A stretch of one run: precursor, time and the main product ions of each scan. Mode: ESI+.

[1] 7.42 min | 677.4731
```
(96.9157,35.5)
(275.8532,28.1)
(284.8867,23.2)
(313.0009,20.2)
(337.1136,26.6)
(340.9165,30.1)
(371.9006,25.1)
(400.9534,30.1)
(403.2095,24.1)
(496.2953,26.6)
(538.8151,36.5)
(575.0601,33.5)
(616.1949,22.2)
(620.2875,21.2)
(635.6652,32.0)
(663.5757,32.5)
(674.3213,21.7)
(677.4778,100.0)
```

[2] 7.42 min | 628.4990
```
(133.0828,52.7)
(161.1122,49.1)
(174.9520,50.0)
(177.1200,50.0)
(184.8942,46.4)
(217.9074,35.7)
(235.0949,53.6)
(266.2058,49.1)
(291.1617,73.2)
(299.2700,51.8)
(309.8926,39.3)
(332.8387,37.5)
(407.8813,41.1)
(449.7500,41.1)
(494.0172,39.3)
(585.4510,39.3)
(611.4460,37.5)
(611.4832,100.0)
```

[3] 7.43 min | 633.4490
```
(226.9404,16.1)
(231.0102,15.7)
(268.8525,16.9)
(292.9179,17.3)
(304.2529,17.7)
(331.1906,20.9)
(335.0401,13.7)
(373.9659,13.3)
(406.9304,26.1)
(417.9068,16.5)
(461.0808,13.7)
(561.2057,18.1)
(575.6179,27.3)
(613.2722,20.9)
(629.4207,28.1)
(630.5134,15.3)
(631.4421,13.7)
(633.4573,100.0)
```

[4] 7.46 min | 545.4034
```
(140.0647,12.3)
(267.1208,13.4)
(323.9655,18.8)
(331.3203,16.7)
(401.2712,10.7)
(415.1877,12.5)
(426.1675,10.0)
(446.1771,12.7)
(451.9779,11.6)
(454.7715,11.1)
(484.6632,11.8)
(487.0951,10.0)
(506.9888,10.4)
(507.9875,10.4)
(522.8577,10.4)
(524.1085,12.0)
(525.4336,14.4)
(545.3980,100.0)
```

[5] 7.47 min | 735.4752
```
(101.0907,60.6)
(190.1202,62.1)
(207.1219,72.7)
(279.7990,69.7)
(282.9200,71.2)
(295.1024,50.0)
(295.2185,97.0)
(342.9561,54.5)
(349.8488,100.0)
(463.1354,54.5)
(468.2962,97.0)
(487.1215,97.0)
(531.4977,98.5)
(564.7990,69.7)
(644.0162,60.6)
(689.4828,66.7)
(717.7261,66.7)
(733.2830,50.0)
```

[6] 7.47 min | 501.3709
```
(123.1152,14.0)
(151.0085,12.3)
(163.0784,14.7)
(184.8858,9.2)
(190.9598,9.7)
(233.0780,10.0)
(234.2023,9.5)
(326.0549,7.6)
(329.9106,12.6)
(334.3449,7.3)
(344.2495,18.7)
(345.2239,10.4)
(384.9625,8.1)
(398.2188,9.7)
(408.0251,14.7)
(499.3715,10.0)
(499.4037,9.0)
(501.3775,100.0)
```

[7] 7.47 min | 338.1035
```
(122.1137,23.5)
(125.0239,57.4)
(153.9541,66.2)
(221.0316,86.8)
(274.8499,100.0)
(309.8991,67.7)
(311.1777,33.8)
(312.7155,36.8)
(321.0275,57.4)
(336.1721,67.7)
```

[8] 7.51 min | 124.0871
```
(105.9589,4.2)
(116.9675,18.7)
(124.0862,100.0)
```

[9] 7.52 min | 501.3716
```
(96.9215,100.0)
(142.9433,71.4)
(205.9708,47.1)
(227.0002,82.9)
(239.1201,71.4)
(270.1741,78.6)
(295.8169,65.7)
(299.0017,55.7)
(317.1468,65.7)
(318.8945,48.6)
(320.9675,57.1)
(351.0551,41.4)
(362.9120,52.8)
(457.3405,42.9)
(458.9361,57.1)
(469.2180,62.9)
(497.8420,55.7)
(499.1957,58.6)
```

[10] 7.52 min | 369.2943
```
(189.0092,17.1)
(197.9817,19.9)
(198.8497,4.9)
(204.9137,12.2)
(209.0750,12.2)
(249.8900,20.9)
(252.8431,11.5)
(310.0956,3.1)
(324.3311,13.2)
(328.9586,13.2)
(329.2074,19.9)
(329.8497,20.6)
(332.1209,19.9)
(334.7853,5.6)
(355.2427,19.2)
(367.2078,12.9)
(369.2996,100.0)
```

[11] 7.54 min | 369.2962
```
(80.9541,11.0)
(162.9010,7.9)
(170.1188,9.5)
(185.8821,9.0)
(249.0736,9.0)
(268.2628,6.2)
(280.0056,6.6)
(310.9503,10.5)
(311.0800,6.4)
(319.3100,7.7)
(323.7764,8.3)
(323.9839,10.1)
(324.3304,7.0)
(336.3621,13.4)
(346.2482,7.7)
(367.1933,7.7)
(367.2496,10.3)
(369.3001,100.0)
```

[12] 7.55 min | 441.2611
```
(123.0779,16.4)
(178.9581,10.9)
(237.1323,10.0)
(261.1155,14.8)
(274.9327,10.6)
(276.9570,19.8)
(298.1190,8.1)
(329.3228,15.0)
(346.9440,11.1)
(357.3628,3.6)
(361.0815,13.6)
(384.9007,12.3)
(395.7716,12.0)
(398.1559,6.1)
(399.2077,9.5)
(407.3474,7.8)
(422.3724,12.3)
(441.2629,100.0)
```

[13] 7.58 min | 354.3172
```
(85.0466,22.5)
(99.0620,49.8)
(101.0508,20.8)
(113.0302,23.9)
(113.0767,22.1)
(115.0916,24.9)
(117.0745,66.8)
(131.0889,28.7)
(147.0868,33.2)
(149.0971,21.4)
(291.2563,22.1)
(307.0537,22.8)
(313.2944,23.2)
(315.2483,21.1)
(330.1274,21.4)
(330.9732,21.4)
(331.2985,100.0)
(354.3166,58.2)
```

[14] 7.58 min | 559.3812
```
(90.9762,11.6)
(178.0920,10.2)
(221.8896,12.1)
(275.1831,10.9)
(276.0675,10.6)
(280.1118,14.9)
(293.1797,15.1)
(324.1196,16.8)
(386.2744,10.4)
(389.2650,15.3)
(402.7182,9.7)
(488.8739,11.6)
(511.9157,11.6)
(513.3875,11.1)
(554.3600,10.2)
(556.4260,11.4)
(557.3126,12.6)
(559.3813,100.0)
```

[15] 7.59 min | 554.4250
```
(133.0821,61.7)
(177.1145,51.7)
(207.0104,43.3)
(218.9148,45.0)
(281.0575,35.8)
(293.1626,48.3)
(312.9759,41.7)
(338.2420,40.8)
(359.2740,40.8)
(424.8351,45.8)
(501.7969,37.5)
(509.4045,85.8)
(513.2929,35.8)
(518.3088,39.2)
(537.4265,45.0)
(537.4818,48.3)
(540.4908,46.7)
(554.4261,100.0)
```

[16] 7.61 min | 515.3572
```
(125.0373,23.6)
(184.9535,16.6)
(188.1056,34.9)
(221.0761,26.2)
(267.1437,18.3)
(319.2174,23.6)
(368.2978,22.3)
(371.2181,20.1)
(389.3239,24.0)
(389.9714,16.6)
(418.0608,15.7)
(419.8307,17.5)
(430.7145,21.4)
(469.3382,15.3)
(469.8293,17.0)
(470.8984,16.2)
(495.8344,24.5)
(515.3507,100.0)
```

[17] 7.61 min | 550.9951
```
(93.0143,50.6)
(115.9634,70.1)
(172.0115,100.0)
(216.9135,78.2)
(245.9335,58.6)
(305.1722,66.7)
(308.8573,73.6)
(331.8345,54.0)
(342.8385,65.5)
(392.4603,65.5)
(415.2488,51.7)
(440.8773,42.5)
(480.9595,54.0)
(484.1167,51.7)
(526.9935,47.1)
(527.9979,87.4)
(528.5005,80.5)
(536.9934,55.2)
```

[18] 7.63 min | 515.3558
```
(168.0355,10.7)
(196.9426,9.6)
(218.9680,8.8)
(240.2373,9.0)
(243.8402,8.3)
(251.1360,12.9)
(290.0739,9.9)
(311.1467,10.7)
(316.9735,9.4)
(386.2006,7.7)
(401.0012,9.2)
(439.1057,12.2)
(449.1853,11.3)
(456.7245,8.6)
(497.0397,12.0)
(511.8309,9.6)
(513.3881,8.3)
(515.3616,100.0)
```

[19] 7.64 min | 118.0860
```
(113.9643,23.9)
(118.0853,100.0)
```

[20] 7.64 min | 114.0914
```
(102.0144,58.4)
(114.0898,100.0)
```

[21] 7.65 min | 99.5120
```
(74.9373,82.0)
(88.5225,82.0)
(96.0117,82.0)
(97.0273,65.2)
(97.4075,27.0)
(99.5112,100.0)
```

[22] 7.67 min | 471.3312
```
(184.8835,21.4)
(235.9720,21.0)
(243.9613,13.0)
(257.9899,18.1)
(270.7627,17.7)
(294.9663,19.6)
(295.0653,15.9)
(308.6761,22.5)
(315.0688,12.7)
(327.1045,11.2)
(429.3752,14.1)
(454.2765,13.8)
(461.3925,20.3)
(469.3129,18.8)
(469.3732,16.7)
(469.4033,13.8)
(469.4722,17.0)
(471.3271,100.0)
```

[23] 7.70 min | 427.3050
```
(80.9577,27.1)
(107.9655,13.2)
(132.9865,23.8)
(137.1356,21.6)
(170.0619,19.4)
(189.0175,19.0)
(215.1199,21.6)
(247.0636,13.9)
(248.9827,20.1)
(280.9079,16.1)
(325.3344,16.8)
(343.2697,17.9)
(350.3627,23.1)
(387.3735,13.2)
(425.0733,21.2)
(425.2854,15.7)
(425.2942,49.1)
(427.3017,100.0)
```

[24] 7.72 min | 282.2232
```
(84.9313,23.2)
(97.0684,23.2)
(101.0609,24.1)
(163.9226,25.4)
(167.1425,24.1)
(168.0355,24.6)
(207.1766,21.1)
(221.1561,28.5)
(221.9787,30.3)
(231.8812,21.1)
(232.9297,26.8)
(238.9418,19.3)
(239.9539,22.8)
(248.1584,26.3)
(259.8931,23.2)
(265.1366,19.7)
(265.2337,27.6)
(282.2224,100.0)
```

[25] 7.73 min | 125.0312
```
(124.0867,100.0)
(125.0307,17.8)
(125.0685,24.1)
(125.0835,45.2)
(125.1152,20.3)
```

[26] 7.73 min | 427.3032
```
(101.0869,32.1)
(101.1268,17.9)
(111.1153,33.6)
(147.9925,38.8)
(152.1566,41.0)
(167.0500,8.2)
(185.0429,32.8)
(190.0191,41.8)
(204.0525,32.8)
(213.0837,5.2)
(252.1451,38.8)
(369.2334,36.6)
(385.9584,40.3)
(386.8493,22.4)
(398.9537,32.8)
(425.2899,57.5)
(427.3061,100.0)
```

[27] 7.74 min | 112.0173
```
(79.9983,45.0)
(88.0033,100.0)
(88.0182,55.0)
(89.0039,68.3)
(97.0123,66.7)
(98.0087,52.5)
(100.0085,69.2)
(101.0099,55.8)
(109.0172,94.1)
(110.0103,39.2)
```

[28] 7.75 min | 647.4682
```
(140.0679,14.4)
(171.0197,11.7)
(234.1236,16.1)
(238.0975,11.4)
(257.0933,11.1)
(320.8642,16.7)
(321.2132,13.2)
(330.1674,13.2)
(331.1977,17.0)
(344.2463,17.0)
(395.2221,12.9)
(403.7365,11.4)
(403.9642,18.8)
(461.3923,13.2)
(605.8218,11.7)
(626.3869,11.7)
(644.5216,12.0)
(647.4652,100.0)
```

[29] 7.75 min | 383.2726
```
(140.8996,57.8)
(192.0605,75.0)
(253.1276,59.4)
(293.2718,75.0)
(316.2094,100.0)
(331.2006,71.9)
(363.3136,64.1)
(365.3245,46.9)
(366.1191,81.2)
(367.3372,79.7)
(381.2667,53.1)
(381.3365,51.6)
```

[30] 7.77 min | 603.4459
```
(263.1914,71.2)
(344.0287,79.7)
(347.7961,62.7)
(359.2555,96.6)
(372.2724,64.4)
(376.0291,100.0)
(425.8398,64.4)
(457.8082,91.5)
(530.3488,86.5)
(530.9899,77.9)
(532.2228,69.5)
(562.0535,66.1)
(565.0312,67.8)
(578.5307,79.7)
(584.1625,64.4)
(600.4370,74.6)
(601.4262,67.8)
(601.6602,71.2)
```

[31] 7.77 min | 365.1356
```
(89.0600,43.9)
(169.0497,50.5)
(226.9523,68.2)
(243.0988,43.0)
(267.1439,59.8)
(295.0925,5.6)
(307.2177,40.2)
(319.2957,58.9)
(322.9149,32.7)
(326.2097,51.4)
(363.1811,18.7)
(363.2264,42.1)
(363.2959,43.9)
(365.1389,100.0)
```

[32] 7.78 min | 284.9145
```
(99.1119,87.8)
(113.0514,98.3)
(117.9758,87.8)
(145.1167,64.9)
(149.1360,87.8)
(174.9729,80.7)
(195.8950,42.1)
(200.9915,70.2)
(215.8931,100.0)
(217.8809,57.9)
(227.2279,38.6)
(227.9176,75.5)
(233.8803,70.2)
(234.8998,68.4)
(238.8711,93.0)
(279.9191,84.2)
(283.1277,61.4)
(283.1779,96.5)
```

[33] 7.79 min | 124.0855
```
(101.4689,14.4)
(124.0861,100.0)
```

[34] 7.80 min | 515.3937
```
(95.0828,10.7)
(135.1130,10.2)
(147.0097,9.9)
(185.8885,7.0)
(199.0543,9.4)
(213.0110,6.8)
(219.9602,8.0)
(251.1200,6.3)
(255.0604,10.2)
(264.9259,4.2)
(273.3428,9.8)
(337.0257,7.5)
(359.3117,6.2)
(371.8504,3.7)
(436.8836,10.4)
(466.8651,3.7)
(475.0704,9.1)
(515.3928,100.0)
```

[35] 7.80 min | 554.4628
```
(206.9103,24.8)
(207.0273,24.8)
(223.0663,28.9)
(225.0419,58.7)
(227.0330,22.7)
(255.2986,21.1)
(285.0094,36.6)
(299.0625,52.8)
(301.0556,33.9)
(305.1375,20.5)
(355.0742,31.4)
(356.0724,26.1)
(359.0344,21.4)
(371.1009,100.0)
(372.0952,22.0)
(372.6827,20.5)
(373.0990,49.1)
(537.4319,20.5)
```

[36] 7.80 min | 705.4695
```
(88.0442,41.6)
(132.9887,40.7)
(266.1601,36.3)
(311.1253,28.3)
(318.8055,28.3)
(358.1972,56.6)
(365.1457,34.5)
(373.8464,38.9)
(379.1655,38.9)
(401.0047,38.1)
(415.8161,52.2)
(578.6116,28.3)
(594.3341,26.5)
(661.0325,26.5)
(666.0096,30.1)
(668.1712,27.4)
(703.0952,26.5)
(705.4670,100.0)
```

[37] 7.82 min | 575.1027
```
(107.9672,19.8)
(152.0141,20.5)
(226.9458,14.1)
(303.1644,19.8)
(338.1209,14.8)
(368.6788,16.7)
(371.0070,20.2)
(437.2279,21.3)
(456.9102,20.5)
(461.8654,16.7)
(507.7631,23.2)
(529.0071,31.9)
(543.2017,17.9)
(572.5397,13.3)
(573.3057,20.5)
(573.3629,12.9)
(573.4078,14.5)
(575.1027,100.0)
```

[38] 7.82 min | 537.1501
```
(171.0765,28.3)
(181.9592,30.8)
(223.0636,86.1)
(256.9653,28.3)
(268.0083,29.5)
(285.0107,27.9)
(297.0826,30.0)
(298.9358,28.3)
(299.0599,35.4)
(355.0672,68.4)
(356.0656,61.2)
(357.0732,43.5)
(360.0351,28.7)
(371.0990,100.0)
(372.1032,47.7)
(373.1096,29.1)
(386.9696,29.1)
(393.2990,29.5)
```

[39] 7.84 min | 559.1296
```
(208.0268,8.5)
(211.0164,9.4)
(223.0636,7.6)
(224.0504,11.2)
(232.0957,9.4)
(249.0135,10.5)
(286.8961,10.0)
(287.0139,10.3)
(300.0815,8.4)
(301.0120,10.5)
(337.0911,7.8)
(373.0815,15.3)
(374.1036,13.5)
(375.0783,7.8)
(400.3120,10.3)
(470.7643,8.8)
(507.1409,9.7)
(559.1306,100.0)
```

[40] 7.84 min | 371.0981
```
(125.0283,35.8)
(139.0789,53.2)
(162.9058,50.4)
(179.0056,75.2)
(203.0537,67.9)
(226.9309,36.7)
(268.9712,64.2)
(282.0613,38.5)
(285.0152,71.6)
(287.0240,55.0)
(301.9612,43.1)
(353.3413,54.2)
(355.0660,100.0)
(356.0743,47.7)
(369.1944,47.7)
(369.2708,36.7)
(369.2963,47.7)
(369.4275,47.7)
```

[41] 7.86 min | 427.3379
```
(109.9260,14.3)
(110.9538,24.1)
(149.0436,15.1)
(184.8939,13.5)
(191.1357,22.9)
(204.9874,20.4)
(226.9460,13.9)
(233.2359,20.0)
(235.8938,21.6)
(301.2229,19.2)
(324.3414,16.3)
(375.9940,12.7)
(379.2930,22.9)
(386.9582,17.1)
(388.8296,20.0)
(425.2078,20.8)
(425.2801,14.3)
(427.3343,100.0)
```

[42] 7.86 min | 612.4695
```
(133.9762,23.5)
(139.1517,52.9)
(174.0772,20.6)
(180.9097,42.7)
(285.2722,39.0)
(303.2269,41.9)
(304.9428,44.8)
(320.9421,32.3)
(361.9087,24.3)
(394.8857,25.7)
(480.8677,27.9)
(491.6599,36.8)
(565.7301,31.6)
(568.8644,47.1)
(569.3909,25.0)
(589.1547,24.3)
(592.4017,22.8)
(612.4703,100.0)
```

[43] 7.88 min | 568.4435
```
(107.9651,82.2)
(171.9982,98.4)
(177.1221,100.0)
(180.1216,85.5)
(208.9940,74.2)
(215.0114,75.8)
(225.8510,79.0)
(241.2452,72.6)
(261.8670,74.2)
(262.9135,74.2)
(282.9164,91.9)
(284.8087,75.8)
(290.8217,71.0)
(362.2336,88.7)
(387.1220,69.3)
(404.9747,71.0)
(523.4276,100.0)
(566.1976,74.2)
```

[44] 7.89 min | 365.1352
```
(184.8876,37.2)
(195.1274,27.4)
(226.9397,26.5)
(229.0679,46.9)
(254.0609,26.5)
(268.0310,51.3)
(274.8101,38.9)
(283.7897,48.7)
(296.8736,30.1)
(299.0560,32.7)
(302.2788,25.7)
(345.1644,58.4)
(347.3357,33.6)
(361.2279,29.2)
(363.2104,27.4)
(365.1311,100.0)
```

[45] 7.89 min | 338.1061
```
(82.9405,56.8)
(93.0736,77.8)
(140.0699,100.0)
(176.9502,80.3)
(190.9019,37.1)
(211.0105,46.9)
(251.9014,51.9)
(253.1650,82.7)
(279.1507,66.7)
(290.8387,54.3)
(303.3062,44.5)
(319.0783,79.0)
(335.2793,18.5)
(336.2154,67.9)
```

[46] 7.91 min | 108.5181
```
(77.9981,52.3)
(98.0143,100.0)
(106.1101,15.9)
```

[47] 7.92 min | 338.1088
```
(84.0868,32.2)
(125.0972,11.1)
(126.0349,40.0)
(155.9063,6.7)
(182.8909,62.2)
(188.8777,43.3)
(215.1514,52.2)
(277.1451,43.3)
(301.1637,27.8)
(320.2122,43.3)
(321.2482,47.8)
(328.9038,34.4)
(338.1068,100.0)
```

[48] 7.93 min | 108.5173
```
(98.0151,100.0)
(100.0958,14.1)
```

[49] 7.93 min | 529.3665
```
(107.9652,9.1)
(189.0608,11.6)
(204.9418,12.9)
(232.9870,15.4)
(235.0518,10.4)
(263.9398,15.2)
(284.1786,12.9)
(289.7821,8.4)
(341.3124,13.2)
(353.0462,8.9)
(403.0371,8.6)
(444.7253,10.9)
(470.7815,8.6)
(501.1999,10.4)
(509.7137,8.9)
(513.3105,8.1)
(526.4107,10.4)
(529.3640,100.0)
```

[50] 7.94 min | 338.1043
```
(123.0799,41.9)
(175.9997,60.8)
(176.0551,14.9)
(190.8993,46.0)
(199.7755,60.8)
(247.0787,40.6)
(265.0486,78.4)
(272.9319,47.3)
(279.2539,100.0)
(292.1524,51.3)
(297.1308,70.3)
(320.1590,74.4)
(322.3217,47.3)
(336.1840,78.4)
```

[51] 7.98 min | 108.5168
```
(87.0080,38.1)
(97.0096,29.0)
(98.0133,100.0)
(99.0090,33.5)
(99.9130,9.1)
(99.9429,10.8)
```

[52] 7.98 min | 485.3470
```
(153.0406,14.9)
(168.0329,11.6)
(218.0159,16.3)
(272.0267,10.5)
(297.1964,9.4)
(314.8640,9.1)
(332.3093,8.3)
(346.0041,10.8)
(348.2782,16.0)
(415.7191,9.7)
(433.7814,11.6)
(438.8473,9.7)
(480.0186,8.6)
(483.2164,8.0)
(483.2601,9.7)
(483.3125,11.9)
(483.3475,13.3)
(485.3469,100.0)
```

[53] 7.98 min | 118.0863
```
(116.9707,20.7)
(117.9585,21.8)
(118.0852,100.0)
```

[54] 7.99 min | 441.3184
```
(133.9050,4.1)
(140.0890,14.8)
(144.9251,13.1)
(244.0326,10.7)
(324.8145,7.6)
(331.7478,10.7)
(357.2538,6.6)
(357.7950,9.3)
(361.1532,11.7)
(381.8141,11.5)
(384.4250,14.8)
(385.3415,10.1)
(395.3090,3.8)
(402.2041,17.8)
(416.7614,6.3)
(437.8733,4.6)
(441.3196,100.0)
```

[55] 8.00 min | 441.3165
```
(80.9522,15.3)
(162.9087,11.3)
(170.1834,13.3)
(200.8560,12.3)
(242.8506,14.3)
(254.1372,13.6)
(260.1171,10.1)
(260.8936,13.1)
(264.8449,9.8)
(359.1759,11.1)
(371.2333,10.1)
(375.3890,11.8)
(392.3380,12.8)
(392.9406,15.1)
(399.2827,11.8)
(399.7794,11.3)
(438.7218,10.8)
(441.3153,100.0)
```

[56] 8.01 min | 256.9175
```
(122.9719,52.7)
(139.9877,100.0)
(140.9915,61.8)
(180.0738,53.6)
(181.1612,61.8)
(189.8654,33.6)
(192.9152,46.4)
(193.0726,49.1)
(193.1969,35.4)
(202.8669,50.0)
(233.9046,72.7)
(246.0456,39.1)
(247.0757,35.4)
(252.0342,45.5)
(253.9026,35.4)
(255.1269,13.6)
(255.2000,12.7)
```

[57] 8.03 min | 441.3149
```
(141.1234,35.7)
(172.1389,7.5)
(184.8883,19.1)
(201.0247,23.6)
(226.9457,22.1)
(226.9666,22.1)
(261.1404,5.0)
(337.1710,13.1)
(353.3334,25.6)
(377.9579,23.1)
(397.4213,21.6)
(400.2320,29.2)
(415.3047,27.1)
(423.2051,17.6)
(434.7952,15.6)
(439.1667,15.6)
(439.3417,14.6)
(441.3089,100.0)
```

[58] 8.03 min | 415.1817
```
(116.0520,100.0)
(158.9590,30.8)
(172.1205,21.4)
(173.1183,24.7)
(173.9904,32.4)
(225.0480,22.5)
(231.1395,30.2)
(242.8533,31.9)
(249.0666,37.9)
(259.9404,20.9)
(271.1578,25.8)
(278.8551,20.3)
(313.2004,22.0)
(333.1750,22.5)
(358.1645,25.3)
(394.8377,23.6)
(413.2250,20.3)
(413.2808,30.8)
```

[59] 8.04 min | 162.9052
```
(83.0654,44.1)
(119.0098,40.7)
(135.9667,24.6)
(162.9045,100.0)
```

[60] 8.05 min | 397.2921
```
(172.1157,18.8)
(179.0030,21.4)
(184.8804,18.3)
(191.8977,31.4)
(206.0846,17.9)
(209.0776,19.2)
(231.0128,16.2)
(241.0571,20.5)
(251.1292,27.1)
(327.2333,20.1)
(329.8817,18.8)
(357.1368,21.8)
(372.7169,23.6)
(373.7577,17.9)
(377.2593,28.4)
(379.3201,44.5)
(395.1528,18.8)
(397.2941,100.0)
```

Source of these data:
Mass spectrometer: maXis
Method: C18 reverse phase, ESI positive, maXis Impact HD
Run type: blank
Study: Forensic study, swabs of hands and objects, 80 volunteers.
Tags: Forensic, Objects, Human habitat, Hands, Skin, Swab
